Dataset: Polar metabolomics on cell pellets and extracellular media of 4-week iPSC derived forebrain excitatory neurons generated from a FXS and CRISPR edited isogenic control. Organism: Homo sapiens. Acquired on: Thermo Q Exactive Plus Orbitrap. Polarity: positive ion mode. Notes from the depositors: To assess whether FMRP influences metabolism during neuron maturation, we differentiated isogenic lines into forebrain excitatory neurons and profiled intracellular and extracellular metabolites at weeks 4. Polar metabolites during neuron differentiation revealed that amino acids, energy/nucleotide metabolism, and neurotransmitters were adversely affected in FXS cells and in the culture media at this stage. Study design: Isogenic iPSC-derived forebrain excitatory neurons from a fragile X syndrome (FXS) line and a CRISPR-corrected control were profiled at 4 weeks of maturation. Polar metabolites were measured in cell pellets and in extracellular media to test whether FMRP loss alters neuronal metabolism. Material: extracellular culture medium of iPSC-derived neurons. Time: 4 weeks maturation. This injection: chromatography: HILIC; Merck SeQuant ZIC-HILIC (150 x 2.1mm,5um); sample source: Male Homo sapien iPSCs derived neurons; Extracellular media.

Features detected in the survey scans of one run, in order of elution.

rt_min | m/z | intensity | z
15.02 | 180.113 | 3.3e4 | -
15.02 | 161.092 | 3.3e4 | -
15.04 | 383.217 | 4.2e4 | -
15.07 | 242.907 | 4.4e4 | -
15.07 | 146.926 | 4.2e4 | -
15.07 | 121.084 | 3.6e4 | -
15.07 | 378.901 | 3.5e4 | -
15.07 | 392.287 | 3.2e4 | -
15.12 | 297.243 | 5.4e4 | -
15.12 | 192.138 | 5.1e4 | -
15.12 | 254.175 | 4.4e4 | -
15.12 | 194.154 | 4.3e4 | -
15.12 | 88.073 | 4.1e4 | -
15.12 | 182.118 | 3.9e4 | -
15.14 | 195.974 | 6.8e4 | -
15.14 | 160.181 | 4.3e4 | -
15.14 | 191.180 | 4.3e4 | -
15.14 | 178.059 | 4.0e4 | -
15.14 | 75.064 | 3.4e4 | -
15.16 | 438.841 | 6.5e4 | -
15.16 | 235.181 | 4.9e4 | -
15.16 | 135.067 | 4.0e4 | -
15.19 | 137.984 | 1.5e5 | -
15.19 | 84.064 | 4.7e4 | -
15.19 | 475.957 | 4.2e4 | -
15.19 | 187.144 | 3.2e4 | -
15.24 | 221.017 | 7.8e4 | -
15.24 | 159.077 | 5.7e4 | -
15.24 | 213.149 | 5.6e4 | -
15.24 | 130.050 | 4.3e4 | -
15.24 | 142.061 | 3.8e4 | -
15.24 | 98.080 | 3.6e4 | -
15.24 | 197.092 | 3.4e4 | -
15.26 | 126.078 | 5.3e4 | -
15.26 | 313.176 | 3.9e4 | -
15.26 | 388.181 | 3.9e4 | -
15.26 | 212.212 | 3.9e4 | -
15.26 | 133.076 | 3.8e4 | -
15.29 | 375.937 | 9.6e4 | -
15.29 | 117.139 | 4.9e4 | -
15.29 | 180.138 | 4.5e4 | -
15.29 | 223.154 | 4.4e4 | -
15.29 | 218.949 | 4.3e4 | -
15.29 | 193.122 | 4.0e4 | -
15.29 | 185.117 | 3.8e4 | -
15.29 | 241.216 | 3.7e4 | -
15.31 | 378.901 | 4.0e4 | -
15.31 | 176.092 | 3.9e4 | -
15.31 | 286.310 | 3.7e4 | -
15.31 | 112.059 | 3.4e4 | -
15.31 | 209.190 | 3.1e4 | -
15.33 | 149.096 | 5.0e4 | -
15.33 | 170.081 | 4.2e4 | -
15.33 | 226.180 | 4.1e4 | -
15.33 | 140.021 | 3.6e4 | -
15.33 | 201.123 | 3.1e4 | -
15.36 | 160.901 | 5.1e4 | -
15.36 | 204.123 | 3.9e4 | -
15.36 | 200.201 | 3.8e4 | -
15.38 | 126.075 | 4.6e4 | -
15.38 | 110.097 | 3.9e4 | -
15.38 | 239.932 | 3.2e4 | -
15.41 | 162.929 | 8.0e4 | -
15.41 | 181.097 | 5.9e4 | -
15.41 | 209.165 | 3.8e4 | -
15.41 | 103.132 | 3.7e4 | -
15.41 | 171.157 | 3.4e4 | -
15.43 | 297.960 | 1.0e5 | -
15.43 | 132.150 | 3.1e4 | -
15.45 | 452.881 | 8.1e4 | -
15.45 | 173.117 | 4.1e4 | -
15.45 | 183.113 | 4.0e4 | -
15.45 | 75.064 | 3.8e4 | -
15.45 | 198.128 | 3.6e4 | -
15.45 | 159.169 | 3.3e4 | -
15.45 | 179.990 | 3.3e4 | -
15.48 | 111.044 | 5.8e4 | -
15.48 | 197.129 | 4.8e4 | -
15.48 | 124.004 | 3.9e4 | -
15.48 | 159.100 | 3.9e4 | -
15.48 | 173.137 | 3.6e4 | -
15.50 | 143.118 | 5.9e4 | -
15.50 | 200.165 | 5.0e4 | -
15.50 | 429.279 | 4.4e4 | -
15.50 | 121.101 | 3.4e4 | -
15.53 | 206.190 | 4.4e4 | -
15.53 | 96.064 | 2.9e4 | -
15.55 | 198.001 | 6.0e4 | -
15.55 | 193.122 | 4.0e4 | -
15.55 | 175.090 | 3.9e4 | -
15.58 | 256.984 | 5.2e4 | -
15.58 | 137.107 | 4.4e4 | -
15.58 | 171.138 | 3.3e4 | -
15.60 | 374.903 | 1.7e5 | -
15.60 | 266.080 | 5.9e4 | -
15.60 | 260.072 | 4.9e4 | -
15.60 | 178.086 | 4.6e4 | -
15.62 | 214.099 | 5.5e4 | -
15.62 | 160.965 | 5.0e4 | -
15.62 | 297.242 | 4.9e4 | -
15.62 | 186.124 | 4.9e4 | -
15.62 | 157.989 | 4.8e4 | -
15.62 | 199.170 | 4.7e4 | -
15.62 | 232.170 | 4.3e4 | -
15.62 | 185.165 | 3.8e4 | -
15.62 | 227.201 | 3.8e4 | -
15.62 | 145.170 | 3.6e4 | -
15.65 | 139.075 | 4.8e4 | -
15.65 | 213.149 | 3.8e4 | -
15.67 | 168.113 | 4.5e4 | -
15.67 | 230.175 | 4.4e4 | -
15.67 | 173.092 | 3.4e4 | -
15.67 | 150.066 | 3.2e4 | -
15.70 | 226.180 | 3.7e4 | -
15.70 | 197.154 | 3.2e4 | -
15.70 | 109.065 | 3.0e4 | -
15.72 | 105.034 | 6.2e4 | -
15.72 | 176.092 | 5.0e4 | -
15.72 | 340.268 | 4.6e4 | -
15.72 | 115.076 | 4.3e4 | -
15.72 | 140.021 | 4.1e4 | -
15.72 | 174.149 | 3.7e4 | -
15.75 | 126.103 | 5.7e4 | -
15.75 | 204.124 | 3.6e4 | -
15.75 | 122.970 | 3.4e4 | -
15.75 | 181.109 | 3.4e4 | -
15.77 | 273.960 | 5.4e4 | -
15.77 | 71.069 | 4.1e4 | -
15.77 | 75.058 | 4.1e4 | -
15.77 | 180.138 | 3.9e4 | -
15.77 | 134.073 | 3.9e4 | -
15.77 | 127.062 | 3.5e4 | -
15.79 | 373.322 | 4.2e4 | -
15.79 | 365.207 | 3.9e4 | -
15.82 | 194.154 | 5.0e4 | -
15.82 | 85.040 | 3.8e4 | -
15.82 | 187.144 | 3.7e4 | -
15.82 | 75.064 | 3.4e4 | -
15.84 | 290.269 | 4.2e4 | -
15.84 | 121.101 | 3.9e4 | -
15.84 | 149.096 | 3.9e4 | -
15.87 | 137.096 | 3.2e4 | -
15.89 | 378.874 | 5.8e4 | -
15.89 | 161.999 | 5.0e4 | -
15.89 | 215.158 | 4.0e4 | -
15.89 | 197.154 | 3.5e4 | -
15.89 | 198.149 | 3.0e4 | -
15.92 | 113.060 | 4.7e4 | -
15.92 | 110.097 | 4.6e4 | -
15.92 | 101.035 | 4.0e4 | -
15.92 | 193.108 | 3.9e4 | -
15.92 | 183.149 | 3.2e4 | -
15.92 | 142.061 | 3.0e4 | -
15.94 | 166.975 | 3.4e4 | -
15.96 | 173.117 | 4.9e4 | -
15.96 | 212.033 | 4.6e4 | -
15.96 | 183.102 | 4.1e4 | -
15.96 | 313.176 | 4.0e4 | -
15.96 | 172.146 | 4.0e4 | -
15.96 | 197.092 | 3.8e4 | -
15.99 | 227.201 | 3.6e4 | -
15.99 | 160.902 | 3.4e4 | -
15.99 | 229.236 | 3.0e4 | -
16.01 | 278.248 | 5.3e4 | -
16.01 | 122.060 | 4.3e4 | -
16.01 | 143.118 | 4.2e4 | -
16.01 | 326.280 | 3.4e4 | -
16.01 | 171.157 | 2.9e4 | -
16.04 | 290.269 | 4.7e4 | -
16.04 | 242.914 | 4.6e4 | -
16.04 | 107.086 | 4.4e4 | -
16.04 | 316.188 | 3.6e4 | -
16.04 | 300.898 | 3.4e4 | -
16.04 | 179.118 | 3.2e4 | -
16.04 | 225.196 | 3.1e4 | -
16.06 | 200.128 | 5.4e4 | -
16.06 | 160.965 | 5.4e4 | -
16.06 | 241.216 | 5.0e4 | -
16.06 | 137.107 | 4.4e4 | -
16.06 | 116.082 | 3.8e4 | -
16.06 | 280.984 | 3.7e4 | -
16.09 | 202.922 | 2.0e5 | -
16.09 | 132.150 | 5.6e4 | -
16.09 | 185.117 | 4.6e4 | -
16.09 | 112.062 | 4.4e4 | -
16.09 | 238.180 | 4.3e4 | -
16.09 | 202.144 | 3.5e4 | -
16.09 | 127.062 | 3.1e4 | -
16.13 | 145.986 | 4.3e4 | -
16.13 | 125.096 | 3.8e4 | -
16.13 | 296.052 | 3.7e4 | -
16.16 | 219.983 | 5.5e4 | -
16.16 | 400.244 | 5.1e4 | -
16.16 | 137.065 | 3.8e4 | -
16.16 | 139.075 | 3.5e4 | -
16.16 | 212.106 | 3.3e4 | -
16.18 | 186.944 | 3.6e5 | -
16.18 | 296.926 | 1.1e5 | -
16.18 | 218.949 | 8.3e4 | -
16.18 | 164.921 | 4.2e4 | -
